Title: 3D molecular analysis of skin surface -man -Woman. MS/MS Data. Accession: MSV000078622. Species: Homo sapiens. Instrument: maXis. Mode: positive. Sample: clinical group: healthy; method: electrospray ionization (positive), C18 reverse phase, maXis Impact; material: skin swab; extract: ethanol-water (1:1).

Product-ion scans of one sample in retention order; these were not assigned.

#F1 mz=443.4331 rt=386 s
363.3085 100
364.3130 29
195.1233 16
409.2451 16
227.1996 10
133.0855 9
418.1773 7
144.0739 6
100.0149 6
196.1241 6
283.1880 6
227.1493 6
210.1201 6
213.2293 6

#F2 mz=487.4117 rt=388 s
407.3328 100
365.1378 59
485.2574 44
449.7856 43
130.0409 38
423.5164 38
484.5499 37
229.1539 37
408.3423 36
424.1871 33
209.1174 33
239.9009 33
339.1516 33
468.7202 33

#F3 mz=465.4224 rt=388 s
385.2897 100
386.2947 28
381.1675 17
463.3087 17
331.2246 17
429.2358 17
463.2743 16
463.1837 15
463.7720 15
403.0413 15
268.1570 14
333.0850 14
259.1174 13
402.2906 13

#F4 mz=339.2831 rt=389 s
301.1350 100
244.1914 67
294.8784 62
171.0072 61
142.9417 53
279.1471 51
221.1227 49
336.8796 40
337.0951 36
175.9657 33
313.2451 33
321.3118 33
336.7554 25
321.2405 21

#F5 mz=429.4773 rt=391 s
325.3316 100
324.3276 89
109.9946 69
309.2743 67
228.1304 60
315.6970 59
329.1701 57
348.1103 56
427.3926 51
339.1541 48
120.1044 47
125.1322 46
346.9270 45
172.8385 44

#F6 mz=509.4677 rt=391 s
429.3169 100
430.3176 41
507.2984 27
431.3249 23
507.7949 17
506.7148 12
450.7834 11
445.1526 11
444.1540 10
502.4329 10
385.2645 10
227.1969 10
171.1397 9
235.9625 9

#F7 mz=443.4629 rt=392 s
441.7701 100
399.9541 73
441.2584 70
271.1820 68
441.0600 56
376.8162 50
315.3080 49
331.0208 49
164.9185 48
219.1206 43
427.3568 43
315.1631 41
425.3394 41
262.1749 40

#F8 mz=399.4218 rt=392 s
310.3071 100
397.3360 71
100.0444 68
219.1766 64
397.3082 63
135.0804 59
239.2473 56
308.2774 47
301.1535 45
396.8126 45
339.1507 44
135.0041 43
360.2276 41
397.6811 41

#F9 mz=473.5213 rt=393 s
95.0861 100
257.0932 88
447.0941 87
172.1432 84
287.1589 82
189.1696 72
285.1796 62
441.7709 62
471.2512 59
135.0064 57
301.1328 56
383.2166 56
428.3530 51
365.1502 49

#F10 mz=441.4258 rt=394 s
368.9930 100
269.1609 96
307.1013 87
315.0996 84
244.1225 78
109.1011 75
327.1838 75
341.3162 75
323.2115 73
369.3142 71
371.1642 71
402.1898 71
134.9995 69
401.1530 69

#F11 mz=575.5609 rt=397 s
495.3834 100
257.2448 52
572.7158 49
573.3235 36
232.1333 36
133.0866 35
357.1531 34
496.4035 32
221.1285 29
285.9131 29
358.9567 29
113.0500 29
327.6812 29
329.2102 29

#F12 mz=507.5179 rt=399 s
435.2341 100
504.4293 74
221.1256 65
306.0984 65
421.2188 64
177.1079 62
199.1169 62
475.2345 62
282.9533 61
505.3404 61
428.3044 59
111.0365 57
147.1157 57
366.2278 57

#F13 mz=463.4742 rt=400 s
431.2083 100
189.9507 63
461.3822 62
199.1001 58
156.0766 56
217.0846 56
155.0987 55
133.9821 54
378.1856 50
163.0765 49
377.1923 48
171.0618 47
359.0247 47
127.0315 45

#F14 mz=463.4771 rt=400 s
276.8709 100
424.2599 86
424.7718 86
420.3890 83
213.0836 82
127.0314 79
443.4710 79
156.0839 71
436.5298 71
431.7040 68
377.1980 59
402.6653 59
231.1459 58
245.0595 55

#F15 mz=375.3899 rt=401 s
273.7575 100
254.1412 84
306.8959 80
312.8927 78
284.0487 76
146.0940 73
337.2259 73
161.9907 71
353.2004 69
260.0435 67
291.0806 65
200.0725 62
311.8482 62
326.0514 55

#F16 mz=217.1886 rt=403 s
116.0484 100
174.9931 100
127.9909 96
215.2152 96
193.0042 93
139.9738 91
155.9995 89
89.0708 84
207.0735 78
100.9882 73
215.0489 67
112.0452 42

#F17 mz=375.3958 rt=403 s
265.2031 100
282.1472 100
368.0693 98
134.9997 84
337.2595 78
228.8827 76
155.9622 73
209.0453 71
308.9807 69
244.9693 67
373.3332 67
295.1927 65
317.8932 55
246.9822 29

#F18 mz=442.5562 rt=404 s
309.2791 100
417.1886 51
439.7372 50
133.0876 44
367.1841 44
312.2351 43
399.6605 43
270.2430 42
315.1868 41
295.0834 39
311.9539 39
399.9311 39
262.1465 38
108.0522 37

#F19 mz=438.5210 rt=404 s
395.2492 100
156.9902 91
364.2465 82
367.2375 82
308.9877 79
132.1093 77
309.7367 72
381.2021 68
419.2924 68
373.0987 61
436.8628 58
436.3555 56
351.8930 54
353.0062 54

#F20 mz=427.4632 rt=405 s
425.2791 100
324.3283 87
239.1708 78
309.2711 72
183.0943 71
339.2137 68
343.7401 68
325.3262 66
375.1425 65
424.2781 65
169.7890 63
417.6683 62
305.1174 57
425.1557 57

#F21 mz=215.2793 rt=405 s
111.0386 100
198.9569 93
158.0866 81
174.9957 61
130.0363 41
209.0827 41

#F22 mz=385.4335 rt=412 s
383.1829 100
213.1131 16
142.9369 15
244.8202 14
231.8639 14
75.0238 13
153.0292 12
144.0930 12
236.2536 12
175.1039 11
345.2437 11
318.8665 11
360.1873 11
375.3858 11

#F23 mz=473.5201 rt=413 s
265.1646 100
433.2113 93
253.1847 92
250.2267 88
405.9672 85
207.8563 80
177.1240 78
383.1790 78
434.1587 76
270.9702 73
279.1675 71
366.2855 71
359.2138 69
213.7556 68

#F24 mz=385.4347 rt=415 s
383.1832 100
281.2361 18
371.9743 15
105.0334 13
262.1889 13
340.9023 13
164.1051 12
215.9373 12
324.3192 11
142.9359 11
245.1474 11
338.3427 11
289.1597 10
266.9889 10

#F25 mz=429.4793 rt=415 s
311.2943 100
312.2956 52
427.6919 38
226.9516 36
256.2176 35
364.0954 34
400.0076 28
400.2623 27
108.0400 23
215.1398 23
366.2438 23
146.9929 22
427.2393 22
312.3342 20

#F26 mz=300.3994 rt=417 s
283.2640 100
239.2334 64
257.2464 59
298.3428 59
143.0158 46
97.0702 45
291.1600 45
242.0051 35
273.2652 34
258.8429 32
284.2781 32
282.2821 31
164.1487 30
113.0928 30

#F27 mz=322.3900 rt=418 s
290.1593 100
225.1063 71
269.1429 63
287.3258 63
132.9826 59
319.7492 52
183.9256 48

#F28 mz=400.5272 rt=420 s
311.2955 100
346.3509 25
339.2654 20
340.2727 20
398.3425 20
331.1604 18
183.0118 18
135.0026 17
177.1588 17
312.2962 16
308.9854 16
317.9015 16
161.1365 15
285.2216 15

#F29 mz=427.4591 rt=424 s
420.2742 100
311.2954 87
396.7411 84
385.1898 78
364.6710 76
425.2000 70
349.2467 68
288.9109 67
238.1798 65
371.1670 65
414.8055 65
333.9303 63
363.9835 62
237.0142 59

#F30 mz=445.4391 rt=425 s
443.3310 100
255.2103 23
425.3559 22
443.2649 20
380.9604 20
442.4152 20
327.2229 19
265.8276 17
430.2123 17
443.1705 16
431.2406 16
235.2103 15
405.1241 14
229.2127 14
